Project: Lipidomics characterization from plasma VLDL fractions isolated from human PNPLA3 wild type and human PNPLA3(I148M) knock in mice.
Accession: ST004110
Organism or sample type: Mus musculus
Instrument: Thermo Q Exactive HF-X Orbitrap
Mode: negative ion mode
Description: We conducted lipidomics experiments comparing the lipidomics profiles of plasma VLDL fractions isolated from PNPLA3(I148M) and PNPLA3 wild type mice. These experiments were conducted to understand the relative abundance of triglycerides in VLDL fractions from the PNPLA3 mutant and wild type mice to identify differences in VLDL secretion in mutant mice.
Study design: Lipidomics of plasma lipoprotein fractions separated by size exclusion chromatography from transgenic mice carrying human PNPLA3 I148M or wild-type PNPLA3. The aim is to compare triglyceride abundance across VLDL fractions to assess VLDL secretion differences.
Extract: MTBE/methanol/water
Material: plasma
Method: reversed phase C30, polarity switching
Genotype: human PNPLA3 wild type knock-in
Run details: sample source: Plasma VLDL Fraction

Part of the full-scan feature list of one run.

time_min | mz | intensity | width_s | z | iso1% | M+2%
12.88 | 245.9889 | 7.6e4 | 11 | - | - | -
12.88 | 202.9179 | 5.7e4 | 21 | - | - | -
12.91 | 562.8747 | 1.5e5 | 6 | - | - | -
12.91 | 350.8675 | 1.4e5 | 9 | - | - | -
12.91 | 242.1765 | 1.1e5 | 25 | - | - | -
12.91 | 514.8937 | 1.0e5 | 41 | - | - | -
12.91 | 303.9138 | 8.9e4 | 9 | - | - | -
12.93 | 828.5770 | 1.7e5 | 12 | 1 | 56 | -
12.93 | 250.1601 | 8.2e4 | 43 | - | - | -
12.93 | 247.7951 | 7.8e4 | 22 | - | - | -
12.93 | 355.0872 | 7.6e4 | 14 | - | - | -
12.93 | 481.4633 | 5.3e4 | 14 | - | - | -
12.93 | 486.9521 | 5.2e4 | 11 | - | - | -
12.94 | 253.1448 | 7.6e4 | 28 | - | - | -
12.94 | 259.9359 | 7.1e4 | 9 | - | - | -
12.94 | 710.6520 | 5.5e4 | 7 | - | - | -
12.96 | 403.0932 | 6.5e4 | 13 | - | - | -
12.97 | 920.9517 | 6.1e4 | 7 | - | - | -
12.98 | 452.9233 | 1.2e5 | 43 | - | - | -
12.98 | 237.0756 | 8.3e4 | 47 | - | - | -
12.98 | 311.1691 | 7.3e4 | 25 | - | - | -
12.98 | 325.1842 | 6.7e4 | 6 | - | - | -
13.00 | 249.9639 | 1.3e5 | 21 | - | - | -
13.01 | 384.9483 | 7.0e4 | 13 | - | - | -
13.03 | 616.8701 | 7.0e4 | 4 | - | - | -
13.04 | 582.8820 | 6.2e4 | 7 | - | - | -
13.06 | 224.9165 | 1.2e5 | 5 | - | - | -
13.07 | 411.3852 | 8.0e4 | 42 | - | - | -
13.09 | 562.8744 | 8.2e4 | 8 | - | - | -
13.09 | 227.0279 | 5.6e4 | 6 | - | - | -
13.12 | 249.0146 | 1.2e5 | 11 | - | - | -
13.12 | 231.0485 | 7.8e4 | 8 | - | - | -
13.13 | 624.8592 | 1.1e5 | 32 | - | - | -
13.13 | 610.8426 | 1.1e5 | 14 | - | - | -
13.13 | 642.8079 | 8.3e4 | 24 | - | - | -
13.13 | 467.4477 | 7.8e4 | 17 | - | - | -
13.13 | 301.5261 | 7.0e4 | 20 | - | - | -
13.15 | 224.9213 | 1.5e5 | 33 | - | - | -
13.15 | 299.9190 | 9.3e4 | 15 | - | - | -
13.15 | 303.9141 | 8.9e4 | 8 | - | - | -
13.15 | 218.0781 | 8.4e4 | 7 | - | - | -
13.16 | 814.6007 | 1.7e5 | 12 | - | - | -
13.16 | 576.8826 | 1.1e5 | 13 | - | - | -
13.16 | 550.9454 | 1.0e5 | 36 | - | - | -
13.16 | 372.1271 | 8.8e4 | 33 | - | - | -
13.16 | 386.1299 | 8.4e4 | 29 | - | - | -
13.16 | 844.9488 | 8.3e4 | 20 | - | - | -
13.16 | 341.1083 | 7.9e4 | 6 | - | - | -
13.16 | 219.0984 | 7.8e4 | 39 | - | - | -
13.16 | 777.6359 | 7.6e4 | 7 | - | - | -
13.16 | 315.1035 | 6.7e4 | 7 | - | - | -
13.16 | 490.8587 | 6.6e4 | 4 | - | - | -
13.16 | 499.4359 | 6.2e4 | 9 | - | - | -
13.16 | 225.8969 | 6.1e4 | 5 | - | - | -
13.17 | 574.8849 | 1.9e5 | 37 | - | - | -
13.17 | 484.9549 | 1.7e5 | 13 | - | - | -
13.17 | 248.9369 | 1.5e5 | 8 | - | - | -
13.17 | 927.5636 | 1.4e5 | 10 | - | - | -
13.17 | 457.1672 | 1.2e5 | 21 | - | - | -
13.17 | 726.6456 | 1.0e5 | 40 | - | - | -
13.17 | 540.9237 | 9.9e4 | 17 | - | - | -
13.17 | 399.1503 | 8.9e4 | 13 | - | - | -
13.17 | 358.0866 | 8.3e4 | 29 | - | - | -
13.17 | 602.8542 | 7.8e4 | 34 | - | - | -
13.17 | 948.6038 | 7.0e4 | 8 | - | - | -
13.17 | 658.8201 | 7.0e4 | 5 | - | - | -
13.17 | 325.1844 | 6.1e4 | 8 | - | - | -
13.17 | 588.8353 | 5.3e4 | 11 | - | - | -
13.19 | 604.8517 | 1.9e5 | 26 | - | - | -
13.19 | 355.0874 | 1.7e5 | 13 | - | - | -
13.19 | 443.1514 | 1.7e5 | 21 | - | - | -
13.19 | 267.0680 | 1.7e5 | 20 | - | - | -
13.19 | 482.9579 | 1.5e5 | 15 | - | - | -
13.19 | 540.8585 | 1.5e5 | 12 | - | - | -
13.19 | 466.9448 | 1.5e5 | 6 | - | - | -
13.19 | 253.1447 | 1.5e5 | 18 | - | - | -
13.19 | 793.6301 | 1.3e5 | 12 | - | - | -
13.19 | 287.0694 | 1.2e5 | 11 | - | - | -
13.19 | 506.8725 | 1.2e5 | 6 | - | - | -
13.19 | 552.9427 | 1.1e5 | 20 | - | - | -
13.19 | 586.8378 | 1.1e5 | 16 | - | - | -
13.19 | 500.9066 | 1.1e5 | 20 | - | - | -
13.19 | 300.0816 | 1.1e5 | 36 | - | - | -
13.19 | 458.8949 | 1.0e5 | 18 | - | - | -
13.19 | 573.8909 | 8.6e4 | 11 | - | - | -
13.19 | 1069.5553 | 8.1e4 | 13 | - | - | -
13.19 | 556.8710 | 7.9e4 | 13 | - | - | -
13.19 | 212.9648 | 7.0e4 | 26 | - | - | -
13.19 | 429.1361 | 6.7e4 | 9 | - | - | -
13.20 | 538.8612 | 1.9e5 | 14 | - | - | -
13.20 | 472.9362 | 1.4e5 | 13 | - | - | -
13.20 | 770.9617 | 1.2e5 | 12 | - | - | -
13.20 | 514.9216 | 1.1e5 | 20 | - | - | -
13.20 | 216.1178 | 8.8e4 | 5 | - | - | -
13.20 | 634.8807 | 8.5e4 | 18 | - | - | -
13.20 | 798.0252 | 7.5e4 | 6 | - | - | -
13.20 | 460.8920 | 7.2e4 | 16 | - | - | -
13.20 | 690.9556 | 6.8e4 | 13 | - | - | -
13.20 | 384.1143 | 6.8e4 | 6 | - | - | -
13.20 | 231.1101 | 6.5e4 | 4 | - | - | -
13.20 | 422.9361 | 6.4e4 | 4 | - | - | -
13.22 | 299.0977 | 1.8e5 | 24 | - | - | -
13.22 | 536.9296 | 1.6e5 | 22 | - | - | -
13.22 | 656.8234 | 1.5e5 | 23 | - | - | -
13.22 | 885.5514 | 1.3e5 | 6 | - | - | -
13.22 | 287.0985 | 1.1e5 | 59 | - | - | -
13.22 | 772.9588 | 8.9e4 | 16 | - | - | -
13.22 | 492.8560 | 8.3e4 | 11 | - | - | -
13.22 | 494.8527 | 7.7e4 | 20 | - | - | -
13.22 | 572.8222 | 6.6e4 | 6 | - | - | -
13.22 | 470.9131 | 6.3e4 | 7 | - | - | -
13.22 | 230.0974 | 5.9e4 | 15 | - | - | -
13.23 | 369.1031 | 1.7e5 | 15 | - | - | -
13.23 | 536.8642 | 1.6e5 | 17 | - | - | -
13.23 | 550.8801 | 1.6e5 | 17 | - | - | -
13.23 | 880.6179 | 1.4e5 | 11 | 1 | 69 | -
13.23 | 688.9584 | 1.3e5 | 20 | - | - | -
13.23 | 534.9320 | 1.1e5 | 23 | - | - | -
13.23 | 456.8981 | 9.8e4 | 12 | - | - | -
13.23 | 486.9520 | 8.7e4 | 12 | - | - | -
13.23 | 590.8980 | 8.4e4 | 28 | - | - | -
13.23 | 480.9608 | 7.2e4 | 12 | - | - | -
13.23 | 794.6342 | 7.0e4 | 9 | - | - | -
13.23 | 485.1615 | 6.9e4 | 9 | - | - | -
13.23 | 548.8827 | 6.8e4 | 16 | - | - | -
13.23 | 911.5862 | 6.0e4 | 10 | - | - | -
13.25 | 787.5767 | 1.4e5 | 12 | 1 | 61 | 42
13.25 | 1001.5684 | 1.3e5 | 12 | 1 | 50 | -
13.25 | 455.1518 | 1.3e5 | 12 | - | - | -
13.25 | 864.5877 | 1.2e5 | 4 | - | - | -
13.25 | 508.8941 | 1.1e5 | 13 | - | - | -
13.25 | 243.0604 | 9.6e4 | 77 | - | - | -
13.25 | 280.0899 | 8.5e4 | 68 | - | - | -
13.25 | 542.8548 | 7.8e4 | 19 | - | - | -
13.25 | 397.3690 | 7.7e4 | 16 | - | - | -
13.25 | 314.1090 | 7.3e4 | 11 | - | - | -
13.25 | 385.1347 | 6.8e4 | 8 | - | - | -
13.26 | 507.2078 | 1.1e5 | 28 | - | - | -
13.26 | 828.5777 | 1.0e5 | 16 | - | - | -
13.26 | 829.5810 | 9.1e4 | 11 | - | - | -
13.26 | 995.5496 | 8.9e4 | 12 | - | - | -
13.26 | 522.9102 | 8.8e4 | 12 | - | - | -
13.28 | 396.8915 | 1.3e5 | 21 | - | - | -
13.28 | 414.1248 | 1.1e5 | 24 | - | - | -
13.28 | 290.1195 | 1.0e5 | 31 | - | - | -
13.28 | 616.8705 | 8.7e4 | 24 | - | - | -
13.28 | 315.0821 | 8.1e4 | 27 | - | - | -
13.28 | 413.0907 | 6.6e4 | 18 | - | - | -
13.29 | 245.9889 | 7.9e4 | 23 | - | - | -
13.29 | 600.9195 | 6.3e4 | 11 | - | - | -
13.31 | 367.1352 | 1.6e5 | 26 | - | - | -
13.31 | 249.1167 | 1.0e5 | 42 | - | - | -
13.31 | 638.8125 | 7.0e4 | 8 | - | - | -
13.32 | 249.9638 | 1.1e5 | 14 | - | - | -
13.32 | 527.4667 | 7.2e4 | 4 | - | - | -
13.34 | 652.8291 | 1.3e5 | 23 | - | - | -
13.34 | 208.0725 | 9.1e4 | 85 | - | - | -
13.34 | 229.1080 | 4.6e4 | 8 | - | - | -
13.35 | 225.8969 | 1.7e5 | 7 | - | - | -
13.35 | 285.9089 | 1.0e5 | 7 | - | - | -
13.35 | 232.9319 | 1.0e5 | 9 | - | - | -
13.35 | 735.5825 | 8.5e4 | 14 | - | - | -
13.35 | 562.8742 | 8.4e4 | 20 | - | - | -
13.35 | 235.9192 | 7.7e4 | 12 | - | - | -
13.35 | 314.9092 | 6.1e4 | 8 | - | - | -
13.37 | 425.4004 | 9.3e4 | 46 | - | - | -
13.37 | 372.1267 | 6.8e4 | 5 | - | - | -
13.37 | 456.9602 | 4.9e4 | 5 | - | - | -
13.37 | 471.9431 | 4.4e4 | 9 | - | - | -
13.38 | 840.9466 | 6.8e4 | 11 | - | - | -
13.40 | 483.4428 | 8.0e4 | 49 | - | - | -
13.40 | 231.0484 | 6.1e4 | 29 | - | - | -
13.40 | 248.8319 | 5.9e4 | 8 | - | - | -
13.43 | 224.9174 | 1.3e5 | 18 | - | - | -
13.43 | 228.9052 | 4.8e4 | 7 | - | - | -
13.44 | 249.9639 | 1.5e5 | 13 | - | - | -
13.44 | 658.8196 | 7.8e4 | 23 | - | - | -
13.46 | 756.9458 | 9.5e4 | 66 | - | - | -
13.46 | 481.4638 | 7.4e4 | 5 | - | - | -
13.46 | 346.9974 | 7.3e4 | 35 | - | - | -
13.47 | 278.1111 | 7.6e4 | 7 | - | - | -
13.47 | 311.1691 | 6.7e4 | 16 | - | - | -
13.49 | 317.0967 | 9.6e4 | 83 | - | - | -
13.49 | 209.1541 | 7.2e4 | 26 | - | - | -
13.50 | 582.9092 | 1.2e5 | 34 | - | - | -
13.50 | 610.8429 | 9.1e4 | 17 | - | - | -
13.50 | 393.9435 | 6.4e4 | 9 | - | - | -
13.52 | 224.9212 | 1.2e5 | 6 | - | - | -
13.52 | 236.9297 | 1.2e5 | 29 | - | - | -
13.52 | 777.5419 | 1.1e5 | 6 | - | - | -
13.53 | 708.5478 | 1.5e5 | 5 | - | - | -
13.53 | 250.9805 | 1.1e5 | 36 | - | - | -
13.53 | 225.8970 | 8.0e4 | 6 | - | - | -
13.55 | 415.9250 | 4.9e4 | 8 | - | - | -
13.56 | 315.0820 | 7.0e4 | 6 | - | - | -
13.56 | 500.9066 | 6.4e4 | 11 | - | - | -
13.58 | 202.9179 | 7.7e4 | 47 | - | - | -
13.58 | 719.5883 | 7.3e4 | 14 | - | - | -
13.58 | 701.5852 | 6.0e4 | 22 | - | - | -
13.59 | 299.9190 | 9.7e4 | 30 | - | - | -
